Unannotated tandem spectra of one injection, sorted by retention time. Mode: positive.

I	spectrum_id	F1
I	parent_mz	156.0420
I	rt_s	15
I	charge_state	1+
156.0421, 100
133.9758, 5
131.9742, 26
130.0629, 12
115.9640, 42
114.9660, 5
113.9636, 55
91.8654, 4
90.9476, 18
74.9378, 9
74.0967, 17
73.9376, 7
72.9373, 46
70.0346, 3
67.0040, 3
$$$$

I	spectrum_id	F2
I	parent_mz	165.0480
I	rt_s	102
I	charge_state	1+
165.0479, 100
142.9667, 11
141.9777, 32
128.8846, 7
123.0442, 8
116.9655, 8
86.9756, 6
80.9449, 6
80.0632, 5
68.0335, 5
61.8920, 5
$$$$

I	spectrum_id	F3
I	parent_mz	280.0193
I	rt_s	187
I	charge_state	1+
280.0190, 100
223.9573, 20
149.0230, 4
83.0492, 5
70.0545, 4
$$$$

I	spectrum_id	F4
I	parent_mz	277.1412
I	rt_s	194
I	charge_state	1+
277.1405, 64
271.9898, 10
253.9800, 34
225.9856, 10
215.9254, 8
212.9449, 10
151.9698, 7
102.9701, 19
91.8661, 8
84.9598, 100
58.9389, 6
$$$$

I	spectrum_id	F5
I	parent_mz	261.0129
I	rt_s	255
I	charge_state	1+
261.0128, 100
166.1229, 33
163.0392, 43
148.0390, 18
122.0357, 15
107.0498, 18
83.0858, 14
$$$$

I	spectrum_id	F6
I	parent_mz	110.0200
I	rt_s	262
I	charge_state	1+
105.0032, 5
96.0095, 8
87.0041, 100
77.9990, 11
67.0545, 4
$$$$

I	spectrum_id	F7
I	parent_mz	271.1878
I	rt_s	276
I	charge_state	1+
271.1883, 100
243.0793, 6
225.9840, 14
224.9393, 10
54.9827, 5
$$$$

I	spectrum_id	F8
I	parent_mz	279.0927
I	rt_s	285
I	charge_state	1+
279.0932, 78
239.1231, 9
238.1201, 100
219.0570, 17
201.0476, 4
80.9478, 9
$$$$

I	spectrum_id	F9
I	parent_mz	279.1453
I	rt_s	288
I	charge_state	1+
239.1242, 7
238.1446, 5
238.1202, 100
80.9479, 12
$$$$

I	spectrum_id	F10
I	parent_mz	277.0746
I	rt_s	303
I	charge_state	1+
277.0745, 9
236.1724, 5
235.1692, 100
179.1065, 14
57.0703, 16
$$$$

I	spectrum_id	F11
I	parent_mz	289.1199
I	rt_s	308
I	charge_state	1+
289.1188, 35
220.9339, 25
106.0863, 7
90.9766, 100
88.0758, 5
$$$$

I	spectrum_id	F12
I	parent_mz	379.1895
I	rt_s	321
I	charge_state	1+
379.1898, 100
304.1885, 29
193.8948, 20
81.9747, 21
57.0704, 23
$$$$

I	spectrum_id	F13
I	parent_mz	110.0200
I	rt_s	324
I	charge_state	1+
96.0094, 9
88.0043, 4
87.0041, 100
77.9989, 13
$$$$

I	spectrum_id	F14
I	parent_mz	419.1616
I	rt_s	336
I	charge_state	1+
419.1615, 100
402.1545, 4
401.1513, 18
304.1624, 3
152.9716, 3
102.8797, 3
88.8934, 3
79.9700, 2
54.9676, 3
$$$$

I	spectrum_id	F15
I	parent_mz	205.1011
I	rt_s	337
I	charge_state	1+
205.1010, 100
203.0854, 6
190.0780, 5
154.9902, 6
131.9743, 28
113.9637, 64
72.9371, 6
$$$$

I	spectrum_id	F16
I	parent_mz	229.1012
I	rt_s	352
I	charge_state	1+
229.1012, 100
224.9389, 5
179.8876, 3
134.9789, 3
119.0520, 4
95.9819, 4
$$$$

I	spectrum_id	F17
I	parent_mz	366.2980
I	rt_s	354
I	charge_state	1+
366.2979, 100
286.8271, 3
228.8405, 3
111.9320, 3
91.8686, 3
$$$$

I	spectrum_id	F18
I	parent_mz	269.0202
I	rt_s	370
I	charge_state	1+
269.0204, 100
185.1486, 7
185.1326, 9
169.1009, 8
98.9842, 12
95.0989, 6
95.0855, 6
80.9481, 6
$$$$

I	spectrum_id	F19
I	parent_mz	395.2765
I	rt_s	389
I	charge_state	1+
395.2763, 100
359.3208, 8
248.0780, 9
163.8470, 7
100.1120, 15
61.0410, 8
$$$$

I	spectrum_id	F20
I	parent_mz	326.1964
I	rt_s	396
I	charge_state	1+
304.1827, 5
303.1805, 45
285.1700, 7
237.0972, 50
221.1021, 12
219.0867, 10
172.0141, 4
171.0138, 100
155.0188, 17
153.0033, 22
$$$$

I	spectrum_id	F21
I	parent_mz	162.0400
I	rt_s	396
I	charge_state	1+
155.0185, 100
153.0030, 63
129.9787, 20
111.9683, 39
105.0330, 46
$$$$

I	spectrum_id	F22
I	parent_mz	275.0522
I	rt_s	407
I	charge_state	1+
275.0525, 100
209.1181, 6
183.1679, 5
156.9178, 6
109.1013, 7
108.1471, 5
105.0706, 5
105.0334, 10
55.0608, 4
$$$$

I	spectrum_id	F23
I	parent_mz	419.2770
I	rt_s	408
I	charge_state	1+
419.2771, 100
315.7807, 4
293.1353, 5
262.1756, 4
247.1107, 6
172.9071, 4
133.9571, 4
72.0843, 4
$$$$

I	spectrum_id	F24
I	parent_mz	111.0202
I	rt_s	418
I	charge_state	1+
97.0097, 16
96.0094, 8
89.0020, 7
88.0044, 28
87.0042, 100
77.9990, 13
70.9422, 8
55.0548, 5
$$$$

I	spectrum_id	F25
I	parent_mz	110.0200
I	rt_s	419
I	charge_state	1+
97.0095, 5
96.0094, 7
88.0043, 7
87.0041, 100
77.9990, 15
$$$$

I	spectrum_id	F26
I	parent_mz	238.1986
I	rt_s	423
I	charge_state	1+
220.7857, 6
215.1824, 20
208.8784, 6
133.1042, 100
115.0940, 28
91.0574, 72
84.0493, 5
83.9904, 5
81.0700, 6
77.0420, 13
75.0263, 9
73.0471, 44
61.0108, 8
59.0315, 11
55.8936, 6
$$$$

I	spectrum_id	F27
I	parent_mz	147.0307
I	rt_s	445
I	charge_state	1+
142.0253, 7
124.0150, 100
123.9645, 65
122.0197, 4
105.9536, 4
105.0695, 6
64.9277, 11
$$$$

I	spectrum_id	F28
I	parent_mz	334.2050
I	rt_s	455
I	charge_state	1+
311.1891, 100
293.1781, 42
83.9026, 6
56.9653, 7
$$$$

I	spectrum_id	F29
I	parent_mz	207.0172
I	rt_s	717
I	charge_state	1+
184.0015, 11
165.9909, 7
133.9745, 29
116.9718, 5
115.9640, 100
$$$$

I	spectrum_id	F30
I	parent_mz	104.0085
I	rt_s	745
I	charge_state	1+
99.0032, 7
97.0076, 100
84.9598, 5
78.9972, 25
60.9869, 14
$$$$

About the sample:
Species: Marinobacter
Mass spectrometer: Q Exactive
Preparation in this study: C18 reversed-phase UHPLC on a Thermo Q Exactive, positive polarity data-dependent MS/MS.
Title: Bacterial inhibitory zone exp 20190118
Keywords: bacteria
